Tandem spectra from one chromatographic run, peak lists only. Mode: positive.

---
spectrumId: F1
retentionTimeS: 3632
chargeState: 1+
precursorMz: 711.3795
mz_array: [223.1853, 311.3011, 319.3174, 337.3433, 338.2263, 340.0729, 441.3853, 442.3776, 564.6628, 565.6882, 566.5725, 567.6483, 569.8651, 580.7381, 586.7513, 587.6957, 590.6993, 591.7008, 594.7919, 612.7861, 613.7906, 651.6692, 652.8909, 653.7986, 654.7061, 655.6967, 664.8995, 665.6058, 666.5751, 674.7814, 675.8485, 692.8549, 694.2756]
intensity_array: [20, 24, 187, 999, 11, 232, 20, 22, 14, 21, 19, 12, 11, 73, 32, 27, 50, 16, 14, 73, 36, 16, 10, 16, 11, 43, 22, 109, 42, 11, 13, 136, 614]

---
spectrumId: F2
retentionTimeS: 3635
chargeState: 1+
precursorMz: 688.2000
mz_array: [149.0445, 150.0433, 151.0411, 167.0550, 221.0838, 222.0838, 223.0796, 225.0427, 226.0423, 227.0389, 239.0939, 240.0949, 241.0910, 285.0087, 286.0091, 287.0061, 299.0606, 301.0581, 341.0169, 342.0168, 343.0144, 344.0145, 345.0124, 355.0689, 356.0695, 357.0665, 358.0665, 359.0311, 360.0277, 361.0248, 362.0255, 363.0222, 402.9814, 431.0858, 432.0869, 433.0829]
intensity_array: [389, 89, 198, 82, 300, 116, 211, 254, 111, 213, 193, 91, 150, 114, 86, 182, 109, 147, 162, 180, 462, 222, 195, 179, 185, 547, 241, 350, 359, 999, 411, 422, 91, 316, 165, 267]

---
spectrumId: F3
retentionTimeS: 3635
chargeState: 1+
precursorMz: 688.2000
mz_array: [221.1506, 222.1653, 223.1341, 267.0532, 269.0999, 281.0852, 282.0395, 283.2147, 296.3010, 297.1264, 341.0626, 342.0887, 343.0761, 344.0436, 345.0661, 355.1277, 356.1154, 357.1393, 358.1128, 359.1338, 429.1580, 430.1698, 431.1617, 432.1626, 433.1450, 434.0690, 447.2324, 448.2662, 449.1930, 655.2861, 669.6591, 670.6560, 671.4341]
intensity_array: [18, 19, 19, 10, 13, 12, 11, 50, 10, 13, 59, 58, 149, 74, 66, 66, 89, 183, 100, 96, 160, 300, 999, 620, 839, 22, 25, 19, 27, 25, 19, 22, 26]

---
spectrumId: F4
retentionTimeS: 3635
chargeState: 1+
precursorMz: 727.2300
mz_array: [184.1621, 364.1364, 365.3301, 414.3407, 415.4437, 439.4549, 445.1918, 453.4189, 458.3698, 475.4026, 488.9071, 569.6165, 580.6561, 585.7255, 586.6372, 595.6766, 596.7664, 597.8466, 609.8492, 625.6840, 628.6685, 629.6941, 666.8484, 667.6268, 668.5728, 669.9086, 670.7048, 671.7654, 680.7485, 683.6454, 684.5868, 685.9318, 692.7988, 708.8066, 709.7927, 710.7441]
intensity_array: [44, 237, 132, 85, 80, 44, 36, 34, 60, 45, 42, 41, 47, 131, 79, 142, 170, 37, 116, 69, 92, 68, 63, 187, 82, 94, 70, 76, 33, 999, 328, 91, 34, 267, 262, 86]

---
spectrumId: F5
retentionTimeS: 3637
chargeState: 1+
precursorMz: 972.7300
mz_array: [184.0729, 185.0764, 215.2654, 227.1985, 262.2529, 465.7796, 738.8330, 972.7191]
intensity_array: [660, 53, 49, 44, 188, 42, 51, 999]

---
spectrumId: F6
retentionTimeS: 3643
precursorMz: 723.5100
mz_array: [92.0835, 102.0915, 120.9670, 123.1165, 133.0858, 146.9810, 163.1759, 184.0729, 185.0766, 186.0773, 189.1348, 190.7768, 232.1893, 292.2322, 340.3210, 382.9810, 400.2848, 429.6886, 461.5088, 551.3306, 552.3279, 577.5224, 599.4992, 608.3911, 611.4194, 651.2276, 664.4648, 667.4783]
intensity_array: [40, 44, 35, 43, 83, 215, 31, 999, 320, 192, 31, 32, 34, 54, 113, 33, 40, 35, 32, 37, 39, 64, 135, 125, 44, 40, 55, 108]

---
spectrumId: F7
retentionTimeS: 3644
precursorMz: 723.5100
mz_array: [184.0715, 185.0043, 186.1259, 340.4166, 364.3636, 365.4162, 366.4475, 450.4685, 551.6955, 577.6983, 579.6573, 582.7469, 592.0279, 593.7318, 599.6455, 607.6771, 608.4866, 611.5132, 625.6223, 638.8419, 658.9255, 663.5031, 664.5726, 665.6356, 666.9471, 667.5902, 676.9310, 677.8844, 678.6946, 679.7957, 688.0275, 690.8009, 691.9277, 704.7355, 705.6609, 706.6099]
intensity_array: [458, 107, 91, 95, 70, 123, 132, 145, 82, 62, 42, 34, 36, 40, 282, 46, 42, 55, 123, 37, 42, 634, 999, 173, 47, 261, 72, 38, 48, 57, 58, 50, 49, 386, 899, 608]

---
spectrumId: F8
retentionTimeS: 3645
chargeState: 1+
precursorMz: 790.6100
mz_array: [124.9995, 184.0728, 185.0764, 186.0772]
intensity_array: [32, 999, 235, 105]

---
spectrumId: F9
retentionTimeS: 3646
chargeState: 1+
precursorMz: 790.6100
mz_array: [184.0415, 184.9991, 186.0313, 505.4908, 524.5383, 525.5459, 605.5947, 606.8984, 649.6590, 747.7184, 771.9646, 772.8314]
intensity_array: [999, 287, 107, 12, 12, 11, 841, 19, 31, 28, 40, 100]

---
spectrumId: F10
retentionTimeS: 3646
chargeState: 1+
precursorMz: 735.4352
mz_array: [184.0978, 185.0785, 322.0739, 361.4338, 379.4250, 393.3452, 394.4265, 395.3906, 396.3716, 478.4417, 496.5009, 591.8607, 592.7601, 593.7104, 594.7703, 676.6477, 716.8169, 717.8812, 718.5454]
intensity_array: [999, 59, 114, 177, 453, 23, 36, 25, 17, 10, 14, 11, 18, 123, 44, 12, 46, 69, 138]

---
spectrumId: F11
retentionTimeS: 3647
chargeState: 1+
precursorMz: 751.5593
mz_array: [163.9896, 184.0125, 269.2749, 361.3065, 364.2976, 389.3338, 392.3323, 393.2943, 414.2964, 441.3611, 459.3670, 484.4536, 589.6521, 611.6361, 626.7803, 627.7031, 628.6802, 629.6215, 709.5942, 710.3510, 734.6758, 735.6810]
intensity_array: [14, 21, 11, 271, 66, 31, 997, 28, 100, 24, 28, 10, 32, 76, 10, 141, 68, 33, 999, 47, 198, 11]

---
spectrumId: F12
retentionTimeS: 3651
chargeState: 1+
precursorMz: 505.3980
mz_array: [109.0625, 123.0988, 125.1295, 139.1596, 151.0731, 193.2178, 207.2455, 221.1569, 235.2770, 253.2177, 267.3111, 277.1146, 281.1138, 283.1216, 337.3846, 339.4168, 342.0906, 351.3258, 365.3402, 403.4039, 417.1489, 428.4848, 429.4813, 435.5127, 445.4365, 446.7036, 449.4634, 459.5174, 460.6604, 461.5613, 463.5157, 473.5764, 486.7417, 487.5607, 488.5973, 496.8805]
intensity_array: [61, 84, 44, 20, 120, 69, 28, 36, 39, 35, 35, 34, 54, 47, 50, 404, 24, 22, 42, 27, 22, 21, 40, 20, 52, 37, 25, 55, 23, 35, 61, 44, 114, 999, 122, 51]

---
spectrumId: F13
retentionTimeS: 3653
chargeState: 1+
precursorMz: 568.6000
mz_array: [267.2983, 268.2925, 269.2626, 272.3177, 282.3474, 283.3446, 296.3528, 300.3601, 301.3755, 310.3514, 311.3351, 312.3503, 328.3941, 508.5708, 522.7027, 532.6964, 549.7164, 550.6969, 551.6208]
intensity_array: [212, 229, 28, 20, 42, 12, 66, 999, 42, 15, 10, 19, 33, 15, 11, 11, 48, 171, 23]

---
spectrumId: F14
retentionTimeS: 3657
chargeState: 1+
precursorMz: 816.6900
mz_array: [98.9841, 104.1069, 124.9996, 126.0028, 127.0037, 184.0730, 185.0766, 186.0773, 187.0807]
intensity_array: [20, 16, 90, 11, 14, 999, 295, 184, 19]

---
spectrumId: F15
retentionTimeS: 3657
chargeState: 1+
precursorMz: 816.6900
mz_array: [184.0101, 185.0276, 186.0222, 186.9171, 631.5946, 685.4891, 757.4454, 773.6334, 796.7734, 797.9583, 798.8088, 799.7081]
intensity_array: [999, 349, 232, 22, 17, 14, 34, 35, 12, 13, 357, 18]

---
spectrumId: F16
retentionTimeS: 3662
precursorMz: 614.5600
mz_array: [248.0807, 250.2580, 262.2777, 264.2667, 265.2824, 266.2887, 313.3618, 314.3137, 315.3459, 327.3826, 339.3978, 340.3597, 341.3358, 355.3710, 356.2577, 357.1163, 358.1430, 359.1050, 367.4446, 369.3881, 378.4354, 413.4999, 415.3782, 483.5737, 497.7091, 509.6161, 511.6575, 525.4861, 539.6284, 553.6895, 567.7158, 579.6324, 584.7258, 595.7517, 596.6925, 597.6215]
intensity_array: [48, 98, 113, 385, 292, 139, 41, 54, 30, 36, 30, 65, 54, 34, 35, 94, 37, 62, 31, 30, 75, 62, 50, 80, 35, 30, 48, 44, 39, 54, 85, 197, 74, 597, 999, 248]

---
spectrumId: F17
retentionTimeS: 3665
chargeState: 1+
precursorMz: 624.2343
mz_array: [147.0653, 149.0446, 167.0551, 207.0320, 209.0111, 221.0840, 223.0629, 225.0425, 227.0216, 239.0945, 281.0506, 285.0090, 295.1026, 299.0611, 313.1129, 341.0164, 355.0693, 359.0280, 369.1211]
intensity_array: [32, 502, 124, 68, 37, 999, 11, 860, 35, 630, 249, 17, 432, 387, 82, 25, 89, 47, 138]

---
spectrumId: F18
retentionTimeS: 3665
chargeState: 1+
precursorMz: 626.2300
mz_array: [149.0446, 150.0434, 151.0413, 167.0551, 169.0518, 207.0310, 209.0112, 221.0840, 222.0841, 223.0804, 225.0425, 226.0424, 227.0389, 239.0944, 240.0953, 241.0912, 281.0505, 282.0512, 283.0480, 283.2621, 295.1026, 296.1029, 297.0997, 299.0611, 300.0613, 301.0578, 313.1133, 315.1096, 355.0693, 356.0702, 357.0661, 361.0262, 369.1220, 370.1213, 370.3285, 371.1191]
intensity_array: [656, 80, 138, 187, 38, 66, 39, 999, 272, 436, 876, 273, 355, 590, 187, 232, 172, 76, 135, 54, 339, 162, 261, 309, 137, 215, 50, 43, 41, 32, 67, 33, 67, 41, 29, 125]

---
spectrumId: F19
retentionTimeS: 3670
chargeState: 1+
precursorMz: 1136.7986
mz_array: [325.2029, 353.4172, 434.5213, 436.2841, 482.3194, 483.6814, 498.3338, 503.2930, 506.4058, 514.4399, 525.5847, 526.5251, 530.3512, 660.6882, 724.4624, 808.7598, 870.4608, 880.7632, 930.6509, 935.0585, 944.3995, 1018.3135, 1060.8815, 1076.1888, 1077.1472, 1080.8279, 1091.8950, 1093.0048, 1118.8472, 1119.9219]
intensity_array: [184, 918, 406, 123, 177, 541, 185, 366, 289, 382, 217, 780, 205, 617, 635, 644, 423, 231, 376, 387, 189, 506, 825, 999, 728, 196, 431, 370, 906, 148]

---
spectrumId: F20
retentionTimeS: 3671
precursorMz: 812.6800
mz_array: [166.1047, 184.1354, 190.9613, 203.0130, 208.1273, 341.3721, 410.7143, 504.4515, 548.6461, 605.8021, 627.7170, 629.6630, 631.6064, 632.7438, 645.6937, 650.8065, 670.8242, 671.8182, 678.6283, 714.7032, 725.7230, 739.6508, 752.7505, 753.7550, 754.6456, 777.9464, 781.0007, 782.7303, 783.7086, 794.1981, 794.9138, 795.9839]
intensity_array: [19, 693, 14, 18, 67, 15, 22, 20, 33, 22, 999, 26, 28, 70, 16, 36, 15, 309, 40, 99, 160, 28, 102, 580, 22, 11, 13, 74, 43, 30, 599, 14]

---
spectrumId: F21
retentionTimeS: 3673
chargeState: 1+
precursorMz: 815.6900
mz_array: [184.0887, 185.0780, 186.0258, 630.7085, 797.8254, 798.6539]
intensity_array: [999, 246, 64, 14, 327, 12]

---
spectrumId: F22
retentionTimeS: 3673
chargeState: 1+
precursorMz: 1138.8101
mz_array: [379.2512, 491.2547, 494.3682, 515.6864, 532.5420, 575.6993, 604.5463, 624.1547, 654.6282, 693.9540, 696.7573, 728.5426, 744.9519, 770.7189, 812.7318, 828.8496, 836.9503, 838.7880, 850.9570, 894.7255, 909.0160, 926.8090, 990.9849, 1018.9141, 1021.1089, 1023.2889, 1061.3546, 1063.2284, 1068.0504, 1075.9275, 1079.2042, 1095.3132, 1107.1989, 1120.4955, 1121.2001, 1121.9932]
intensity_array: [108, 167, 102, 159, 243, 326, 168, 207, 207, 116, 99, 101, 110, 109, 102, 109, 161, 158, 357, 113, 174, 209, 151, 355, 184, 261, 305, 95, 296, 102, 91, 143, 179, 220, 999, 211]

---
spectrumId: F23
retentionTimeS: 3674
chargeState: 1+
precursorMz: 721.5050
mz_array: [184.0497, 185.1513, 309.3647, 365.4177, 393.4173, 437.4582, 466.5077, 492.6576, 493.7137, 521.9000, 566.6815, 578.5115, 579.6834, 580.6443, 591.8960, 592.6708, 606.7502, 623.6914, 658.1141, 660.7229, 661.8433, 662.8516, 663.8156, 664.6792, 665.7152, 675.7094, 678.7428, 685.7756, 686.8607, 688.8105, 689.7755, 702.2260, 702.8804, 703.8038, 704.8104]
intensity_array: [999, 74, 14, 33, 23, 11, 13, 11, 11, 12, 17, 12, 97, 148, 11, 12, 30, 10, 11, 18, 19, 10, 35, 17, 19, 18, 14, 13, 20, 17, 18, 18, 104, 156, 44]

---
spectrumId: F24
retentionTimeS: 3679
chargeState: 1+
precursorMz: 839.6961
mz_array: [184.0959, 468.6824, 654.6897, 698.8271, 699.8361, 700.8312, 726.8762, 727.8057, 762.6993, 779.0194, 779.8450, 780.7557, 781.7817, 792.7460, 821.8224]
intensity_array: [999, 148, 70, 25, 32, 21, 16, 14, 24, 11, 47, 81, 24, 37, 350]

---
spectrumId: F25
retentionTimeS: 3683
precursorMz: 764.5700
mz_array: [124.9995, 184.0729, 185.0766, 186.0774]
intensity_array: [30, 999, 251, 110]

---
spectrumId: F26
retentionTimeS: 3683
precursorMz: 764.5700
mz_array: [184.0254, 185.0329, 186.0330, 255.1547, 256.3230, 378.4083, 387.3378, 404.3790, 465.4623, 467.5381, 479.3002, 491.4597, 551.6772, 575.5764, 577.6030, 578.7065, 579.6844, 623.6041, 640.7897, 677.6508, 694.3451, 702.9983, 703.8513, 704.7831, 706.7747, 728.9360, 729.7927, 732.7473, 745.9327, 746.8406, 747.7570]
intensity_array: [999, 241, 81, 18, 14, 112, 28, 16, 19, 15, 10, 48, 13, 10, 12, 13, 218, 331, 15, 39, 16, 10, 11, 27, 38, 13, 18, 18, 45, 126, 35]

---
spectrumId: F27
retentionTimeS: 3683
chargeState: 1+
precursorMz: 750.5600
mz_array: [166.1205, 184.0296, 185.0145, 186.0317, 359.3519, 361.3584, 364.3615, 387.3239, 390.2847, 392.3297, 512.6650, 565.6889, 567.6569, 609.7640, 626.6614, 627.6432, 677.5991, 694.7421, 719.2897, 732.6992]
intensity_array: [12, 999, 318, 77, 16, 22, 137, 52, 139, 58, 12, 11, 17, 84, 540, 17, 12, 14, 11, 101]

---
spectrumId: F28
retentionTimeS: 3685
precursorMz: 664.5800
mz_array: [287.3090, 288.1993, 309.2791, 311.3115, 341.3223, 342.3434, 343.3384, 362.2994, 551.3685, 552.4207, 607.4706, 608.4406, 609.3625, 616.7448, 629.7232, 646.7547, 647.6440]
intensity_array: [11, 11, 13, 14, 40, 79, 53, 11, 36, 140, 173, 999, 23, 13, 57, 86, 210]

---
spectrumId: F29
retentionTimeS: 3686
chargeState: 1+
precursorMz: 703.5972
mz_array: [184.0103, 283.3374, 314.3172, 339.2751, 340.2868, 364.2769, 365.2655, 390.3214, 391.3899, 392.3906, 393.3907, 435.4652, 441.3552, 447.4950, 476.7086, 562.7843, 572.7424, 586.6951, 587.8339, 591.5220, 605.6798, 615.0288, 627.6018, 642.8572, 643.7385, 644.7462, 645.7027, 647.4471, 657.5972, 659.9668, 667.8330, 668.7247, 671.7843, 684.8508, 685.7129, 686.7229]
intensity_array: [999, 23, 20, 146, 208, 613, 596, 54, 85, 49, 56, 22, 21, 24, 21, 28, 29, 25, 22, 22, 27, 23, 22, 31, 76, 23, 71, 174, 21, 22, 66, 27, 21, 255, 785, 150]

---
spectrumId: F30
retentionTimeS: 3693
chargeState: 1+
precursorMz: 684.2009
mz_array: [149.0445, 167.0552, 207.0317, 221.0838, 223.0632, 225.0424, 239.0944, 266.9977, 281.0504, 285.0089, 295.1037, 297.2783, 298.2815, 299.0609, 311.2942, 312.2968, 314.3398, 324.9849, 341.0167, 355.0691, 359.0276, 370.4066, 400.9841, 403.2021, 415.0343, 418.9937, 429.0878, 457.2859, 459.2644, 460.2688, 475.0024, 483.3003, 489.0558, 552.6058, 571.3905, 627.4482]
intensity_array: [295, 71, 24, 324, 62, 273, 195, 28, 101, 196, 23, 37, 31, 178, 46, 33, 17, 24, 553, 607, 999, 18, 104, 79, 29, 73, 363, 28, 46, 19, 63, 32, 17, 27, 27, 28]

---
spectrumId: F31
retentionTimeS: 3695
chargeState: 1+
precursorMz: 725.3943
mz_array: [237.2972, 333.3586, 340.0371, 351.3548, 352.0768, 364.3168, 705.9730, 706.9736, 708.3394]
intensity_array: [10, 250, 248, 999, 43, 16, 10, 35, 495]

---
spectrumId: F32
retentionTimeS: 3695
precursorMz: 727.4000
mz_array: [193.1935, 252.2806, 333.3834, 334.3921, 335.4161, 340.0135, 341.0810, 342.0207, 350.1654, 351.3698, 352.3840, 353.3719, 364.3718, 365.3481, 445.3105, 453.4464, 521.2266, 537.6833, 551.6705, 596.7129, 609.7537, 614.7289, 652.7844, 653.7365, 656.6122, 667.6597, 669.8271, 670.6842, 671.8201, 683.7385, 684.7418, 707.6981, 708.8674, 709.8519, 710.5468, 711.4202]
intensity_array: [21, 18, 263, 193, 123, 225, 99, 207, 25, 999, 749, 611, 24, 17, 24, 29, 17, 19, 17, 82, 29, 19, 20, 21, 19, 63, 27, 42, 26, 28, 50, 25, 305, 662, 584, 22]

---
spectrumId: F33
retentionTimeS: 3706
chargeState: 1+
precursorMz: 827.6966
mz_array: [184.0302, 185.0151, 186.0551, 644.7134, 686.7168, 767.6229, 768.6295, 769.3854, 809.1676, 809.8263]
intensity_array: [999, 24, 10, 16, 92, 47, 368, 19, 13, 342]

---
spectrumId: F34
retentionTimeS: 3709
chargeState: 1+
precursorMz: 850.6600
mz_array: [184.0495, 185.0468, 186.1263, 246.0936, 538.5539, 665.7492, 667.7931, 709.7198, 763.6495, 790.7834, 791.7242, 831.9412, 832.8857]
intensity_array: [999, 43, 10, 43, 21, 12, 41, 556, 24, 173, 378, 15, 49]

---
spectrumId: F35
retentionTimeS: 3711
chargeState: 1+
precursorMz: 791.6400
mz_array: [184.0828, 185.0572, 186.1735, 605.6700, 606.6617, 607.4932, 650.6792, 667.7469, 773.8815]
intensity_array: [999, 291, 47, 55, 720, 13, 27, 14, 69]

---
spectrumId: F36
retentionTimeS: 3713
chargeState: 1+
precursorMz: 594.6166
mz_array: [296.3477, 309.3393, 310.3242, 338.3913, 575.7820, 576.7126, 577.6868]
intensity_array: [65, 78, 120, 86, 47, 999, 254]

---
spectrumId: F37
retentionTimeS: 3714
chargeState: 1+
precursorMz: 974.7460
mz_array: [106.8943, 184.0729, 224.9774, 264.2676, 265.9878, 266.9883, 282.2778, 304.2787, 309.2800, 330.3317, 371.3156, 381.3047, 515.5217, 572.4220, 651.0858, 725.3955, 941.7635]
intensity_array: [50, 999, 92, 536, 104, 760, 87, 44, 63, 57, 49, 45, 47, 60, 50, 67, 54]

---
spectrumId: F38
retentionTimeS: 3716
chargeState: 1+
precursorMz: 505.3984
mz_array: [109.1178, 111.1094, 123.1553, 125.1096, 137.0951, 139.1471, 151.1394, 153.2020, 177.1528, 179.1874, 183.2109, 193.2344, 205.2106, 206.1409, 211.2366, 221.1839, 223.1164, 224.1437, 235.2866, 253.3053, 283.2149, 295.3466, 337.3886, 417.3779, 429.4282, 445.5110, 447.4875, 463.4191, 469.5617, 470.5330, 473.5781, 476.7392, 486.5183, 487.5820, 488.5643, 496.8904]
intensity_array: [83, 35, 65, 55, 82, 31, 98, 29, 32, 35, 22, 47, 29, 28, 23, 28, 32, 38, 42, 42, 78, 31, 73, 44, 25, 54, 76, 22, 107, 21, 22, 22, 118, 999, 172, 30]

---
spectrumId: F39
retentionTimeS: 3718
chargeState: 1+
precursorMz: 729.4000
mz_array: [184.1329, 309.3249, 333.3930, 336.4068, 337.4091, 339.3742, 340.3844, 342.0416, 343.0443, 351.3083, 352.3597, 353.4124, 354.3979, 390.4248, 391.4154, 392.3516, 393.4721, 421.3809, 546.5042, 551.6639, 552.5826, 587.7519, 596.7177, 597.6680, 598.7631, 612.7308, 631.3546, 669.6212, 670.7036, 671.6588, 673.6416, 685.4993, 697.8903, 710.7919, 711.7465, 712.5046]
intensity_array: [125, 76, 53, 61, 87, 106, 148, 129, 90, 170, 338, 740, 235, 677, 298, 83, 101, 54, 57, 126, 130, 111, 146, 114, 76, 344, 112, 244, 193, 118, 100, 86, 94, 555, 999, 518]

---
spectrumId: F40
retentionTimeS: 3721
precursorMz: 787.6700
mz_array: [184.0562, 185.0939, 368.4387, 624.7155, 625.7176, 728.6531, 749.7787, 751.7480, 768.8188, 769.7791]
intensity_array: [999, 19, 14, 37, 250, 12, 14, 18, 12, 202]

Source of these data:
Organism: Homo sapiens
Instrument: LTQ Orbitrap Velos
Run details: method: lipidomics LC-MS/MS, HSST3 column, positive mode; time: 48 h; material: primary lung fibroblasts; treatment: icMERS-CoV infection
Project: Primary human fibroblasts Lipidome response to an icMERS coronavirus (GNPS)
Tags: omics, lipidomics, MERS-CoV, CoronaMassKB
